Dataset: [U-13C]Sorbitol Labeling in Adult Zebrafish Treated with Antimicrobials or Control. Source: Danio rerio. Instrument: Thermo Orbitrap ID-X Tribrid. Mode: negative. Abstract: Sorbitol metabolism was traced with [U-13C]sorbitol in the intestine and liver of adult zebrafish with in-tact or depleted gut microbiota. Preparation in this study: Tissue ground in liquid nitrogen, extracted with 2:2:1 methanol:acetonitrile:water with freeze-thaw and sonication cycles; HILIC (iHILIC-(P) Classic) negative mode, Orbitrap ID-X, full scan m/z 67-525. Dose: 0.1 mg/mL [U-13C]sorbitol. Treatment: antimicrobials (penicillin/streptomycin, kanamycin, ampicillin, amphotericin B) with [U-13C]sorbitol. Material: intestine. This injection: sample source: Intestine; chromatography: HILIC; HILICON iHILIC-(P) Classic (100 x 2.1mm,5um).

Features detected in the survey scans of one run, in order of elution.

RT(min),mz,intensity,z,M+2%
9.71,96.970,1.2e4,-,-
9.71,283.264,9.4e3,-,-
9.72,146.046,4.4e4,1,-
9.73,123.902,1.1e5,-,-
9.73,121.031,4.0e3,-,-
9.74,248.973,7.4e3,-,-
9.75,141.020,1.2e4,-,-
9.75,243.009,7.6e3,-,-
9.75,335.065,3.9e3,-,-
9.76,174.957,9.7e4,-,-
9.76,103.040,3.1e4,-,-
9.76,130.087,2.9e4,-,-
9.76,127.897,1.1e4,-,-
9.76,118.993,8.4e3,-,-
9.77,68.996,3.9e4,-,-
9.78,123.902,1.4e5,-,-
9.78,120.038,2.2e4,-,-
9.80,147.030,5.0e4,-,-
9.80,191.019,1.6e4,-,-
9.80,129.019,1.2e4,-,-
9.80,201.025,7.6e3,-,-
9.80,209.030,5.5e3,-,-
9.81,123.902,1.4e5,-,-
9.81,306.084,1.5e4,-,-
9.81,152.002,6.6e3,-,-
9.82,89.025,1.4e5,-,-
9.84,76.520,6.3e3,-,-
9.85,286.060,1.3e4,-,-
9.85,635.142,3.9e3,1,-
9.86,613.160,2.0e4,1,8
9.86,293.176,1.4e4,1,-
9.86,198.053,4.5e3,-,-
9.87,328.059,6.1e4,1,4
9.87,272.088,1.5e4,-,-
9.88,324.094,9.1e4,1,2
9.88,264.054,6.6e3,-,-
9.88,307.088,5.3e3,-,-
9.89,76.519,5.9e3,-,-
9.89,288.066,5.4e3,-,-
9.89,151.043,3.9e3,-,-
9.89,264.057,3.8e3,-,-
9.90,76.520,8.5e3,-,-
9.90,203.067,5.2e3,-,-
9.91,145.050,9.5e3,-,-
9.91,180.030,9.2e3,-,-
9.91,490.147,4.3e3,-,-
9.92,87.009,6.5e3,-,-
9.92,306.099,4.1e3,-,-
9.92,185.056,4.1e3,-,-
9.92,141.020,1.5e4,-,-
9.92,242.091,6.6e3,-,-
9.92,96.970,6.5e3,-,-
9.92,112.988,6.0e3,-,-
9.93,489.143,3.3e4,-,-
9.93,160.911,9.1e3,-,-
9.93,158.912,8.6e3,-,-
9.93,321.087,5.5e3,-,-
9.93,118.993,4.0e3,-,-
9.95,255.235,1.1e4,-,-
9.95,324.083,4.9e3,-,-
9.96,191.021,6.2e3,-,-
9.96,228.064,5.3e3,-,-
9.97,425.147,3.0e4,1,3
9.97,122.985,1.3e4,-,-
9.97,129.020,5.3e3,-,-
9.97,146.056,4.9e3,-,-
9.97,243.077,4.5e3,-,-
9.97,146.103,4.3e3,-,-
9.97,321.090,4.0e3,-,-
9.98,146.027,4.2e3,-,-
9.98,112.052,4.2e3,-,-
9.99,173.424,4.8e3,-,-
9.99,154.063,4.1e3,-,-
9.99,228.066,3.8e3,-,-
10.00,147.031,5.5e3,-,-
10.00,218.035,5.0e3,-,-
10.00,242.088,2.3e4,-,-
10.00,242.073,1.5e4,-,-
10.00,169.048,1.0e4,-,-
10.00,330.115,9.3e3,1,-
10.00,103.059,5.7e3,-,-
10.01,168.029,9.6e3,-,-
10.01,145.052,4.4e3,-,-
10.02,168.048,1.2e4,-,-
10.02,73.030,4.4e3,-,-
10.03,476.166,1.3e4,1,-
10.03,242.091,8.0e3,-,-
10.03,293.099,6.9e3,-,-
10.03,242.093,4.4e3,-,-
10.04,662.103,1.1e4,-,-
10.05,228.051,7.5e3,1,-
10.06,168.028,1.5e4,-,-
10.06,228.049,1.5e4,1,-
10.06,242.073,1.0e4,-,-
10.06,103.041,6.3e3,-,-
10.07,116.072,5.4e3,-,-
10.07,128.039,4.9e3,-,-
10.08,78.959,8.1e4,-,-
10.08,129.039,8.6e3,1,-
10.08,83.025,3.9e3,-,-
10.09,315.081,8.9e3,1,-
10.10,154.027,4.8e3,-,-
10.10,337.083,4.0e3,-,-
10.12,94.981,6.0e3,-,-
10.12,156.992,4.5e3,-,-
10.13,89.025,1.1e5,1,-
10.13,123.902,8.9e4,-,-
10.15,225.061,1.1e4,-,-
10.15,177.040,3.9e3,-,-
10.16,125.900,4.9e4,-,-
10.16,161.047,4.6e3,-,-
10.18,181.038,1.2e4,-,-
10.18,99.007,4.3e3,-,-
10.20,68.996,2.2e4,-,-
10.20,120.038,1.7e4,-,-
10.20,145.014,5.3e3,-,-
10.21,125.900,5.5e4,-,-
10.21,87.009,1.2e4,-,-
10.22,123.902,1.2e5,-,-
10.22,98.025,7.0e4,1,-
10.22,101.024,2.9e4,-,-
10.23,94.981,3.8e4,-,-
10.23,154.062,1.4e4,1,-
10.23,161.045,1.1e4,-,-
10.23,157.124,4.2e3,-,-
10.24,317.055,1.3e4,-,-
10.24,87.009,8.9e3,-,-
10.24,203.067,6.6e3,1,-
10.25,185.056,7.4e3,1,-
10.25,249.061,4.0e3,1,-
10.27,120.038,1.8e4,-,-
10.29,217.008,5.8e3,-,-
10.29,141.013,5.4e3,-,-
10.30,88.040,8.3e4,-,-
10.31,115.004,9.6e3,-,-
10.31,96.970,5.8e3,-,-
10.31,287.049,3.8e3,-,-
10.32,89.025,1.4e5,-,-
10.32,213.017,4.9e3,-,-
10.32,134.865,4.1e3,-,-
10.32,201.027,3.8e3,-,-
10.32,236.015,3.7e3,-,-
10.33,115.004,5.6e3,-,-
10.33,214.033,5.5e3,-,-
10.33,403.556,4.3e3,-,-
10.33,217.009,4.1e3,-,-
10.35,160.061,1.4e4,1,-
10.36,123.902,1.1e5,-,-
10.36,248.973,6.4e3,-,-
10.36,114.019,4.5e3,-,-
10.37,182.989,8.8e4,-,-
10.38,89.025,1.4e5,-,-
10.38,157.123,1.6e4,-,-
10.38,334.125,1.0e4,-,-
10.38,121.031,3.8e3,-,-
10.39,94.981,5.1e4,-,-
10.39,120.038,2.2e4,1,-
10.39,132.868,8.6e3,-,-
10.39,156.946,7.8e3,-,-
10.39,202.079,6.9e3,-,-
10.39,146.025,4.9e3,-,-
10.40,89.025,1.4e5,-,-
10.40,118.993,1.1e4,-,-
10.41,201.025,8.0e3,-,-
10.41,127.015,6.1e3,-,-
10.41,256.236,3.8e3,-,-
10.42,162.041,5.5e4,1,-
10.42,273.038,4.3e4,1,1
10.42,664.117,1.6e4,1,9
10.42,144.030,1.5e4,-,-
10.43,162.982,3.3e4,-,-
10.43,129.056,5.4e3,-,-
10.44,68.996,4.2e4,-,-
10.45,116.934,8.8e3,-,-
10.45,233.077,5.4e3,-,-
10.45,151.043,4.2e3,-,-
10.46,217.003,3.7e4,-,-
10.46,563.183,3.1e4,1,5
10.46,112.052,1.4e4,-,-
10.46,88.004,5.4e3,-,-
10.47,155.002,1.4e5,-,-
10.47,182.989,9.7e4,1,-
10.47,142.020,5.5e4,-,-
10.47,215.067,7.4e3,-,-
10.47,111.020,4.8e3,-,-
10.47,149.944,3.8e3,-,-
10.48,503.162,1.2e4,1,-
10.48,145.050,1.0e4,-,-
10.49,167.997,6.4e4,1,2
10.49,114.936,3.1e4,-,-
10.49,293.176,9.9e3,-,-
10.49,243.009,6.5e3,-,-
10.49,174.992,4.0e3,-,-
10.50,130.087,3.0e4,-,-
10.50,156.991,2.3e4,-,-
10.50,270.101,5.9e3,-,-
10.50,124.040,4.4e3,-,-
10.50,134.866,4.3e3,-,-
10.50,124.007,4.0e3,-,-
10.51,112.999,6.8e3,-,-
